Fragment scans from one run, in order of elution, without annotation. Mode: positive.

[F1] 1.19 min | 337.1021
    116.072  8
    148.113  3
    164.915  6
    187.007  5
    196.857  3
    200.988  5
    219.004  5
    230.153  5
    244.078  7
    253.946  6
    258.037  5
    273.960  4
    284.720  7
    286.032  4
    293.052  3
    298.052  3
    300.925  8
    301.106  4
    306.948  4
    319.061  8
    319.198  4
    320.092  5
    321.052  5
    331.221  4
    337.106  100

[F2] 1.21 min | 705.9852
    83.020  6
    364.989  4
    365.936  4
    380.002  4
    423.216  4
    451.451  4
    451.794  5
    463.200  5
    466.932  4
    469.903  4
    472.108  8
    473.273  4
    476.492  4
    478.492  7
    489.052  6
    500.183  4
    511.987  4
    517.106  6
    534.935  5
    535.132  5
    544.093  7
    554.023  4
    582.029  5
    582.478  5
    583.000  4
    622.008  7
    625.436  4
    635.909  6
    643.882  4
    644.007  100
    645.021  19
    676.651  7
    705.981  27

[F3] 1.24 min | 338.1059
    97.100  42
    121.999  44
    141.972  40
    146.060  42
    163.000  36
    185.093  47
    188.917  33
    202.888  42
    210.084  42
    210.926  42
    215.020  36
    221.010  36
    271.166  75
    277.072  40
    278.051  55
    284.094  53
    295.196  49
    321.059  29
    331.217  80
    336.248  45
    338.106  100

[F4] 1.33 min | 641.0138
    242.907  55
    267.942  45
    290.006  45
    312.923  75
    319.768  45
    328.007  45
    331.205  55
    331.953  100
    354.071  50
    360.859  60
    380.013  50
    381.002  70
    393.433  43
    407.231  63
    423.015  58
    425.732  73
    428.431  48
    457.246  55
    467.878  58
    475.166  53
    498.843  40
    502.055  55
    520.021  63
    549.575  45
    567.475  48
    568.990  40
    572.804  40
    578.188  43
    601.896  43
    601.964  43
    602.015  40
    603.013  48
    618.929  48
    622.029  48
    630.987  40

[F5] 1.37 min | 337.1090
    134.992  5
    149.057  6
    163.008  7
    186.050  6
    219.015  7
    220.122  7
    228.913  5
    240.089  7
    260.926  7
    262.953  10
    292.089  5
    292.910  5
    293.038  8
    317.115  5
    321.223  9
    332.062  6
    335.222  8
    337.104  100

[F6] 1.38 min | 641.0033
    206.970  14
    231.973  19
    240.082  23
    254.934  17
    309.959  26
    311.953  16
    318.012  13
    331.229  27
    363.891  17
    366.144  17
    374.312  14
    401.814  13
    442.058  30
    446.162  25
    447.057  24
    455.979  22
    456.012  25
    473.157  14
    480.878  17
    503.396  21
    504.171  13
    504.981  23
    506.954  21
    512.265  27
    525.102  17
    538.014  19
    540.010  14
    545.050  17
    561.499  21
    575.012  15
    580.090  17
    582.031  40
    602.015  38
    603.113  22
    637.859  20
    641.001  100

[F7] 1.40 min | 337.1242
    89.107  55
    107.047  74
    137.110  89
    141.971  47
    234.019  68
    235.081  55
    237.156  45
    251.935  42
    261.024  76
    276.914  50
    278.138  47
    279.947  55
    291.169  47
    305.073  66
    306.024  100

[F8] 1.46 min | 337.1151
    184.044  59
    200.990  63
    224.111  71
    240.029  63
    252.929  59
    263.020  54
    269.098  51
    272.030  61
    287.066  44
    290.093  41
    294.902  44
    301.022  63
    312.138  49
    313.203  51
    316.902  49
    320.962  95
    331.214  100
    332.215  44

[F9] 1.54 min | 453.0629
    136.009  6
    140.065  12
    162.056  14
    174.018  6
    183.990  5
    190.051  7
    191.058  6
    200.002  6
    202.021  37
    208.032  8
    208.060  20
    218.015  9
    231.049  9
    234.024  9
    236.031  6
    238.040  13
    246.009  12
    254.037  26
    256.048  7
    262.755  6
    264.020  41
    273.030  11
    282.031  100
    283.036  14
    284.026  6
    293.112  6
    296.052  6
    300.031  24
    339.224  6
    368.057  6
    376.164  8
    378.795  9
    380.003  9
    431.254  6
    436.999  6
    453.062  23

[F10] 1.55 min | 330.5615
    130.071  7
    149.063  6
    162.014  12
    162.055  84
    163.056  27
    163.115  6
    171.990  19
    174.017  6
    177.061  8
    184.003  7
    190.050  38
    202.014  17
    204.000  9
    207.050  8
    208.059  38
    210.044  7
    230.013  7
    230.044  8
    238.035  18
    239.044  11
    239.231  8
    245.986  6
    246.014  6
    254.035  23
    256.052  26
    264.016  51
    265.016  8
    281.964  6
    282.026  100
    284.009  8
    286.861  10
    300.039  20
    300.119  7
    306.013  8
    307.174  7
    311.028  8

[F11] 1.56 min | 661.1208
    172.015  9
    184.007  7
    190.019  10
    202.016  20
    203.007  8
    208.071  14
    210.048  9
    220.030  12
    247.932  9
    248.043  10
    256.052  11
    264.018  18
    266.064  11
    282.027  54
    300.032  8
    303.199  9
    382.787  11
    383.990  7
    411.073  8
    417.988  7
    431.484  7
    453.057  100
    453.552  10
    454.069  32
    455.972  11
    465.453  8
    471.070  27
    472.071  14
    474.021  10
    479.997  8
    481.050  7
    489.962  11
    497.493  9
    509.008  8
    519.555  12
    572.009  8

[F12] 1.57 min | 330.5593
    84.043  11
    116.048  8
    126.129  8
    144.042  10
    146.058  16
    162.033  12
    162.055  100
    172.010  10
    190.049  9
    193.041  8
    196.919  9
    198.933  7
    208.063  36
    210.051  17
    220.026  15
    238.043  24
    239.000  8
    242.044  13
    246.018  11
    249.104  7
    250.084  7
    254.035  10
    256.046  26
    261.001  9
    262.040  7
    263.953  10
    263.991  6
    264.018  38
    273.987  8
    282.024  70
    282.941  7
    282.997  11
    299.994  6
    300.993  10
    306.029  6
    310.035  7

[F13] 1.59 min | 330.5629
    105.037  4
    116.071  3
    134.061  3
    145.051  7
    148.040  5
    149.060  7
    162.055  100
    163.064  9
    174.010  4
    175.011  5
    177.980  4
    180.072  3
    190.053  13
    205.105  7
    208.055  24
    210.040  9
    211.051  5
    219.022  4
    219.995  4
    224.026  4
    233.227  5
    236.003  4
    237.012  5
    238.038  28
    254.031  5
    256.050  15
    263.970  3
    264.022  22
    267.104  4
    270.112  5
    282.032  53
    283.043  4
    286.009  5
    300.045  6
    305.043  10
    306.117  5

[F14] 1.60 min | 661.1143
    143.103  8
    145.054  7
    157.068  8
    192.027  7
    202.026  6
    208.059  10
    220.032  29
    221.026  7
    224.018  6
    238.038  12
    246.011  12
    252.025  9
    256.054  13
    257.051  6
    264.017  42
    265.023  17
    273.023  17
    282.034  51
    283.027  13
    286.018  6
    287.029  6
    300.949  7
    396.048  7
    405.091  6
    432.071  9
    453.061  100
    454.063  47
    471.074  36
    472.080  24
    472.531  6
    494.086  7
    509.042  7
    509.216  7
    602.023  8
    605.516  6
    622.031  7

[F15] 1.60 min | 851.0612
    149.811  9
    230.043  100
    231.046  6
    231.084  6
    264.026  11
    270.966  7
    277.126  7
    282.028  6
    316.673  7
    386.961  6
    400.071  6
    405.151  5
    423.440  6
    437.090  11
    442.990  6
    454.133  7
    471.507  5
    472.553  7
    503.058  8
    504.719  6
    509.967  6
    524.996  8
    536.884  6
    536.987  6
    538.986  6
    586.800  6
    593.464  9
    624.679  9
    644.008  25
    660.107  6
    664.452  5
    709.994  5
    807.014  8
    807.994  6
    815.594  7
    851.053  6

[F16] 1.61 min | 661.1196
    185.166  7
    190.039  6
    192.037  7
    202.016  9
    208.063  19
    220.029  5
    236.027  11
    238.037  14
    256.050  16
    264.019  36
    265.021  9
    282.026  33
    282.166  5
    283.028  7
    300.055  9
    346.006  7
    350.097  6
    365.081  6
    428.226  6
    438.029  5
    452.059  5
    453.000  8
    453.058  100
    453.548  7
    454.061  41
    455.064  13
    471.078  26
    480.503  6
    509.012  7
    510.011  5
    511.020  6
    513.042  6
    584.470  6
    602.008  7
    639.086  6
    649.994  6

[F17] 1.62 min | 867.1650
    192.992  10
    264.016  34
    282.030  50
    362.030  9
    428.768  10
    435.163  8
    437.912  10
    442.462  9
    452.955  9
    453.059  100
    453.943  8
    454.030  8
    454.082  14
    454.450  7
    457.036  7
    471.080  36
    472.076  10
    538.585  9
    556.827  10
    565.520  10
    567.967  8
    612.397  8
    619.001  10
    622.020  12
    647.940  10
    657.474  8
    659.016  9
    659.047  13
    660.113  33
    698.052  12
    726.016  8
    737.322  10
    765.517  8
    766.515  13
    769.462  8
    771.311  8

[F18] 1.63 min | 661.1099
    174.021  16
    190.054  7
    192.036  12
    202.012  8
    208.053  8
    210.066  7
    238.033  7
    242.003  8
    246.004  10
    257.001  8
    264.016  27
    281.997  7
    282.029  45
    284.032  8
    332.932  9
    341.927  7
    375.958  7
    386.464  11
    437.705  9
    453.064  100
    454.072  8
    455.074  8
    471.081  29
    472.039  8
    473.079  7
    494.086  8
    495.096  8
    499.953  11
    500.011  8
    509.016  9
    525.515  14
    543.552  11
    564.447  8
    605.620  7
    606.133  10
    622.031  13

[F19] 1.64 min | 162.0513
    108.052  3
    127.077  3
    134.059  18
    144.046  14
    147.064  4
    148.038  3
    160.031  4
    162.054  100

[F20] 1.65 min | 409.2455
    83.018  6
    98.061  8
    126.053  9
    167.118  5
    177.005  4
    195.116  5
    208.063  5
    210.040  9
    215.111  4
    215.139  17
    229.886  4
    236.026  4
    247.943  4
    256.051  4
    264.025  4
    273.020  5
    282.029  5
    311.385  4
    312.195  44
    313.196  4
    317.089  4
    338.170  4
    339.225  10
    340.224  4
    341.233  9
    347.250  6
    348.064  6
    357.210  5
    359.233  6
    367.972  6
    368.048  4
    369.947  4
    379.972  4
    380.100  5
    387.242  5
    409.248  100

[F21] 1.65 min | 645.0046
    125.990  38
    145.018  47
    187.034  47
    190.025  84
    232.930  47
    234.027  44
    247.051  84
    283.013  53
    288.835  69
    366.982  42
    381.999  60
    383.982  51
    402.472  38
    406.201  47
    421.950  98
    434.456  53
    438.249  56
    445.382  53
    467.467  44
    473.415  51
    473.706  51
    475.040  49
    475.545  42
    480.028  49
    486.590  47
    491.988  44
    498.226  100
    503.237  40
    513.526  56
    528.527  53
    540.871  44
    560.878  64
    564.503  64
    578.705  58
    604.877  42
    607.479  56

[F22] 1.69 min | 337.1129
    162.050  33
    176.021  48
    208.055  46
    219.019  38
    221.160  33
    251.137  56
    261.033  54
    263.089  52
    264.002  40
    273.000  48
    282.024  42
    294.238  94
    298.978  77
    300.032  33
    307.061  40
    313.201  56
    315.905  42
    318.254  54
    331.215  100
    333.247  48
    335.202  42
    335.231  33

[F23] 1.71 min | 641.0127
    160.900  35
    218.997  22
    271.932  22
    304.076  29
    328.988  25
    344.961  25
    373.394  34
    402.078  22
    411.969  36
    419.793  21
    422.017  21
    429.778  34
    435.986  21
    439.964  26
    449.009  21
    454.001  26
    458.040  60
    483.175  48
    484.295  23
    511.830  25
    517.578  42
    519.992  26
    522.288  31
    536.375  29
    536.898  26
    541.964  25
    562.998  32
    563.454  32
    564.582  30
    572.969  22
    583.153  29
    598.367  36
    602.001  39
    627.136  23
    638.276  36
    641.021  100

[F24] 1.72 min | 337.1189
    97.103  46
    116.052  54
    130.067  100
    162.048  42
    173.087  42
    174.018  33
    203.970  42
    220.979  56
    231.076  37
    242.858  40
    272.205  54
    282.036  94
    291.087  44
    291.352  81
    293.169  35
    293.899  44
    293.984  40
    309.032  35
    311.906  44
    312.908  42
    323.974  52
    332.058  46
    335.226  54

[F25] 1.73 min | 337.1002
    84.077  6
    86.097  8
    107.048  6
    111.037  4
    117.104  4
    130.065  5
    143.044  5
    177.036  6
    177.072  9
    190.014  8
    218.869  5
    223.043  5
    230.072  9
    235.068  5
    247.151  6
    252.086  5
    253.047  8
    282.721  6
    288.944  5
    291.077  5
    291.112  7
    304.159  7
    309.945  7
    313.199  5
    314.879  4
    319.188  4
    321.970  4
    328.169  8
    329.100  4
    331.218  4
    337.105  100

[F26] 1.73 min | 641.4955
    159.062  34
    182.959  20
    186.964  22
    245.091  16
    248.919  25
    263.914  21
    271.920  25
    275.074  19
    309.962  20
    342.141  30
    353.003  28
    355.216  39
    359.045  34
    373.864  25
    379.198  20
    407.375  27
    421.937  20
    423.041  17
    425.457  26
    425.978  25
    432.357  21
    477.895  23
    479.092  22
    488.349  22
    516.308  37
    520.990  38
    528.562  18
    540.035  37
    569.251  23
    581.959  25
    590.458  23
    602.016  100
    604.016  20
    618.990  24
    626.289  21

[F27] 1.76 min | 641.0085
    162.999  38
    206.926  42
    210.085  33
    266.103  35
    292.922  33
    316.981  44
    318.055  33
    322.060  38
    354.891  35
    366.928  36
    371.439  36
    376.156  40
    435.968  35
    440.842  44
    450.471  36
    452.944  35
    461.989  36
    468.938  69
    477.084  35
    477.983  60
    485.054  49
    485.151  58
    508.888  45
    517.996  45
    526.982  35
    534.945  42
    542.993  56
    556.790  49
    558.683  38
    581.316  71
    582.016  100
    582.259  44
    602.031  84
    607.999  45
    626.075  51
    631.070  51

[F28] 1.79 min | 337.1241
    127.040  100
    130.059  29
    197.128  39
    205.121  48
    222.954  29
    225.009  26
    231.020  53
    234.129  40
    237.119  32
    243.002  42
    255.277  27
    259.109  27
    261.005  26
    275.198  58
    278.955  26
    289.021  27
    290.021  31
    309.038  27
    316.882  26
    317.138  26
    319.202  61
    320.279  39
    325.000  35
    328.931  29
    331.227  37
    334.166  40

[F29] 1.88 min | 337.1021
    86.035  4
    120.080  7
    123.094  5
    127.037  4
    130.063  5
    132.100  7
    162.067  6
    176.072  6
    232.932  4
    234.124  23
    235.126  5
    247.147  5
    250.946  7
    269.144  5
    294.898  6
    305.059  6
    314.990  5
    316.030  4
    331.207  8
    335.120  6
    337.105  100

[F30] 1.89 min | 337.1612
    83.022  13
    87.042  18
    125.106  18
    129.099  13
    130.071  26
    168.114  12
    176.067  28
    178.089  12
    182.093  31
    205.075  17
    216.062  20
    219.147  15
    221.025  13
    221.071  14
    234.096  18
    234.124  100
    235.126  14
    237.024  15
    258.115  21
    262.969  23
    263.036  18
    266.920  23
    268.094  12
    278.146  19
    286.024  14
    306.989  19
    315.024  12
    331.196  23

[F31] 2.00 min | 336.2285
    83.017  13
    110.070  14
    114.093  13
    136.078  14
    147.122  19
    175.002  20
    193.063  16
    194.951  22
    203.037  16
    206.121  42
    207.122  54
    212.916  18
    224.027  14
    240.028  16
    244.016  12
    250.975  23
    252.138  12
    256.872  15
    270.874  18
    272.892  12
    274.913  11
    290.980  12
    311.177  20
    313.941  12
    314.211  12
    319.203  54
    326.961  11
    328.172  15
    336.231  100

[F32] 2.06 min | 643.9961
    213.123  15
    215.024  17
    222.983  12
    224.935  20
    235.149  18
    240.036  28
    265.036  18
    273.978  15
    278.952  20
    289.975  25
    313.102  24
    340.907  15
    344.950  17
    396.965  17
    398.971  16
    410.236  15
    444.789  18
    455.944  13
    456.093  17
    459.153  17
    499.820  21
    504.439  23
    506.994  13
    510.004  15
    518.021  21
    520.497  20
    538.101  18
    557.080  20
    570.776  17
    581.370  17
    602.030  32
    634.845  15
    637.956  13
    641.012  100
    641.991  26
    642.338  23

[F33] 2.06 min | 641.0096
    187.108  35
    235.016  27
    248.114  23
    255.941  36
    266.042  32
    281.028  33
    311.002  29
    334.670  29
    334.988  27
    349.082  39
    353.025  29
    365.902  25
    429.918  23
    434.018  33
    434.229  26
    459.127  25
    460.920  26
    474.096  35
    504.782  24
    511.569  30
    517.562  32
    531.920  31
    536.728  24
    540.017  30
    547.966  35
    553.982  29
    567.971  24
    583.005  24
    583.290  23
    585.597  40
    602.013  61
    607.808  25
    621.918  27
    625.201  31
    638.203  29
    641.005  100

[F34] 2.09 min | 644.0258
    94.005  30
    128.079  17
    137.088  16
    264.030  22
    271.051  14
    272.067  16
    285.059  17
    285.982  16
    292.038  17
    311.948  15
    335.170  17
    363.110  20
    375.113  17
    399.000  15
    413.105  23
    420.457  17
    421.086  22
    432.944  19
    455.824  18
    455.989  16
    460.019  18
    481.927  22
    492.054  20
    498.165  18
    498.707  22
    507.279  17
    507.835  16
    562.501  19
    568.693  15
    602.014  29
    603.005  27
    604.049  18
    608.256  30
    637.977  19
    641.007  100
    641.995  16

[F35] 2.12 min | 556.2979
    186.081  8
    209.091  15
    213.124  100
    214.125  11
    214.970  8
    227.104  8
    229.112  8
    234.957  11
    245.113  11
    272.191  8
    280.193  8
    281.962  8
    293.036  10
    303.167  9
    337.113  11
    343.842  8
    345.174  8
    354.076  9
    372.900  8
    380.071  12
    404.200  8
    422.900  18
    425.131  8
    425.312  11
    441.062  8
    460.408  9
    472.974  12
    476.003  10
    491.824  8
    499.989  9
    512.141  11
    514.246  10
    537.433  8
    549.024  8
    553.175  10
    554.304  11

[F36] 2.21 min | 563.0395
    117.995  7
    127.039  5
    156.012  14
    171.117  6
    179.002  6
    213.118  9
    241.100  7
    256.058  8
    271.032  6
    273.022  5
    273.067  5
    292.041  5
    293.013  100
    293.970  8
    294.016  14
    295.009  16
    308.980  5
    310.182  5
    311.029  16
    315.235  5
    319.083  6
    326.951  8
    335.088  10
    338.206  5
    376.049  5
    382.053  6
    406.925  5
    420.096  5
    422.506  5
    426.070  9
    434.058  7
    439.092  7
    506.608  5
    509.488  5
    522.412  7
    531.070  7

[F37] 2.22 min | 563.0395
    90.979  2
    156.012  3
    199.041  2
    224.042  2
    229.160  2
    235.061  2
    270.026  3
    271.036  4
    272.004  4
    275.027  3
    284.083  3
    286.989  2
    293.014  100
    294.021  11
    295.008  15
    295.119  3
    297.017  2
    301.012  4
    309.001  2
    310.824  2
    311.022  4
    317.038  2
    338.123  3
    363.008  3
    364.002  3
    382.431  3
    400.930  2
    415.087  3
    432.961  3
    435.987  2
    447.312  3
    458.179  2
    481.137  2
    511.494  3
    538.250  3
    561.232  3

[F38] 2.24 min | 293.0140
    97.027  6
    130.053  5
    150.092  4
    163.146  6
    165.035  5
    165.056  5
    205.021  5
    207.103  6
    216.888  4
    218.079  4
    232.919  4
    238.157  6
    250.080  4
    251.059  7
    255.057  4
    271.031  5
    271.082  4
    275.071  7
    276.162  4
    278.125  4
    287.082  4
    288.093  7
    293.016  100

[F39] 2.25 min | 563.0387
    91.023  7
    99.043  7
    140.973  8
    156.011  10
    164.041  9
    221.130  8
    245.029  6
    247.111  7
    254.993  8
    271.035  8
    273.022  7
    291.091  6
    292.939  6
    292.968  9
    293.013  100
    293.053  5
    294.019  29
    295.009  15
    301.063  6
    301.124  7
    306.015  8
    315.081  7
    319.177  5
    322.993  6
    324.050  6
    334.052  5
    336.075  6
    337.113  8
    351.980  5
    363.010  5
    363.999  6
    365.006  11
    425.117  6
    452.115  6
    493.026  6
    494.495  7

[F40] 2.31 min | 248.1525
    75.093  5
    107.048  16
    108.053  5
    113.072  5
    119.049  16
    120.048  7
    121.064  5
    126.038  6
    129.139  25
    135.046  4
    147.047  8
    155.120  27
    163.042  5
    169.133  11
    172.108  5
    176.152  6
    184.182  5
    191.941  5
    195.079  5
    197.064  4
    202.028  4
    203.221  6
    210.068  6
    211.106  5
    212.174  7
    217.063  5
    225.090  100
    226.053  4
    226.097  13
    227.148  15
    229.203  35
    230.203  7
    235.996  4
    238.036  6
    240.137  11
    248.154  46

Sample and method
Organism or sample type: Homo sapiens
MS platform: impact
Method: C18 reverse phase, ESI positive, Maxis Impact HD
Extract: ethanol-water (9:1)
Clinical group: healthy
Material: feces
Time: day 18
Project: Malawi Legume Study
Keywords: Stool, metabolomics
